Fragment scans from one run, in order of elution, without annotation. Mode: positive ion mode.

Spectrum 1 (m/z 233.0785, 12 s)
strong (>30%): 84.9597 140.9171 158.9283 176.9390
medium (5-30%): 130.9350 170.9296 186.9216 198.9405 214.9171 216.9513

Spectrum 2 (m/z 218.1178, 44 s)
strong (>30%): 122.0576 137.0593 146.0654 156.0339
medium (5-30%): 119.0498 128.0553 138.0234 156.0096 172.0063 174.0444

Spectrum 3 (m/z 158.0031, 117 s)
strong (>30%): 143.0728 144.0810
medium (5-30%): 115.0552 117.0590 155.0612
weak (<5%): 91.0549 116.0624 118.0643 127.0535 145.0668

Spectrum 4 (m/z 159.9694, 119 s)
strong (>30%): 143.0728 144.0806
medium (5-30%): 72.9395 84.9609 115.0551 117.0590 145.0842 155.0602
weak (<5%): 91.0517 142.0618

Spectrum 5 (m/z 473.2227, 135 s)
strong (>30%): 195.0773 223.0707
medium (5-30%): 116.0703 196.0780 224.0725 294.1454 322.1378
weak (<5%): 120.0451 161.0698 213.0871

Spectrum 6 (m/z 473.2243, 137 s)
strong (>30%): 195.0764 223.0715
medium (5-30%): 116.0718 122.0590 196.0773 224.0733 294.1429 322.1396
weak (<5%): 70.0679 232.1462

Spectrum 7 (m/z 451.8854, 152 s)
strong (>30%): 195.0765 223.0703
medium (5-30%): 116.0698 129.0999 166.0540 167.0823 224.0737 232.1443 294.1456 322.1384

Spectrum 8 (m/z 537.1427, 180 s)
strong (>30%): 205.0177 223.0277 241.0387 371.0806
medium (5-30%): 206.0218 224.0311 242.0412 259.0483 372.0866 389.0927

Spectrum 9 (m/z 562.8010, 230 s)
strong (>30%): 215.1395
medium (5-30%): 70.0642 120.0817 129.1042 137.0615 151.0387 157.0959 179.0698 214.1222 216.1415

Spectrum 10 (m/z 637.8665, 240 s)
strong (>30%): 86.0972 199.1807 227.1761 326.2438
medium (5-30%): 136.0754 171.1489 175.1195 199.1428 256.1458 284.1405

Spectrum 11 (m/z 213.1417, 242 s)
strong (>30%): 111.0367 129.0478
medium (5-30%): 84.9598 95.0061 113.0168 127.0322 131.0244 145.0425 195.1305 213.1409

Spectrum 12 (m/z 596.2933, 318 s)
strong (>30%): 596.2912
medium (5-30%): 578.2825 594.2758
weak (<5%): 338.2579 560.2727 579.2842

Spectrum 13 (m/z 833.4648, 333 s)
strong (>30%): 833.4613

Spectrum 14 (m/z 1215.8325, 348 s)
strong (>30%): 819.5087 820.5123 821.5208 822.5259 823.5358
medium (5-30%): 435.2494 824.5455 825.5248 826.5254
weak (<5%): 436.2512

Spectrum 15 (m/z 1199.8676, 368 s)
strong (>30%): 415.2828
medium (5-30%): 416.2864 433.2933 807.5749 808.5781
weak (<5%): 413.2672 417.2892 434.2971 809.5817

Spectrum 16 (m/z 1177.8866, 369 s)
strong (>30%): 357.2799
medium (5-30%): 339.2692 358.2831 375.2901 785.5928 786.5966
weak (<5%): 359.2866 376.2934 767.5818

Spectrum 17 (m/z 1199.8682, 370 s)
strong (>30%): 413.2667 415.2827
medium (5-30%): 414.2707 416.2862 433.2931 807.5752 808.5775
weak (<5%): 417.2888 434.2954 809.5812

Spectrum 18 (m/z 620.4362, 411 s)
strong (>30%): 477.9906 540.0068
medium (5-30%): 331.9543 393.9732 413.9773 415.9729 455.9870 475.9939 541.0060 558.0186

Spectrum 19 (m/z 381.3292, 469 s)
strong (>30%): 381.3286
medium (5-30%): 111.0383 127.0317 129.0475 145.0437 363.3224
weak (<5%): 113.0162 130.0512 347.2886 365.2986

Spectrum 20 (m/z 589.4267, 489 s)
strong (>30%): 589.4279
medium (5-30%): 310.3087
weak (<5%): 309.3217 558.0193 587.4750

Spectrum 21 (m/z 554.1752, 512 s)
strong (>30%): 223.0633 285.0088 299.0613 355.0705 551.6336
medium (5-30%): 225.0434 300.0627 356.0720 550.6240 552.6404

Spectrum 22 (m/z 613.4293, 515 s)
strong (>30%): 613.4285
medium (5-30%): 255.2318 283.2638 311.2952
weak (<5%): 610.5824

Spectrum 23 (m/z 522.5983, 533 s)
strong (>30%): 522.5969
medium (5-30%): 522.5444

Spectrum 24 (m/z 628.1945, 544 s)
strong (>30%): 223.0643 285.0104 299.0622 355.0694 356.0703
medium (5-30%): 225.0436 281.0519 357.0661 359.0284 371.1012

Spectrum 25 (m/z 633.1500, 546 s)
strong (>30%): 633.1489
medium (5-30%): 223.0630 283.2589 287.0080 355.0709 356.0729 357.0730
weak (<5%): 225.0500 311.2969 358.0661

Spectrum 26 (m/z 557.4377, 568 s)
strong (>30%): 557.4401
medium (5-30%): 281.2737 283.2794 284.8162
weak (<5%): 184.8880 280.2651 282.2788 300.3113 342.7755 363.7943

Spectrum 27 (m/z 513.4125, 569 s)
strong (>30%): 513.4129
weak (<5%): 184.8848

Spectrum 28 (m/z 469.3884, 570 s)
strong (>30%): 469.3885
medium (5-30%): 138.1281 166.1230 184.1326 184.8881 284.3288 284.8165 422.4389
weak (<5%): 167.1279 450.4349

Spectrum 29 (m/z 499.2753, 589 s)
strong (>30%): 499.2740
medium (5-30%): 171.0099 284.8134 497.3707

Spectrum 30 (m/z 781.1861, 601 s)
strong (>30%): 781.1866
medium (5-30%): 285.0109 299.0634 355.0700 356.0694 357.0666 359.0293 431.0874
weak (<5%): 223.0632 301.0594

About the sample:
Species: Acinonyx jubatus
Mass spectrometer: maXis
Study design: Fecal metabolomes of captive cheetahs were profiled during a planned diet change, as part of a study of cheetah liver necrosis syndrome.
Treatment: diet transition phase 2
Material: feces
Extract: 50% methanol
Method: C18 UHPLC, maXis Q-TOF, positive mode
Project: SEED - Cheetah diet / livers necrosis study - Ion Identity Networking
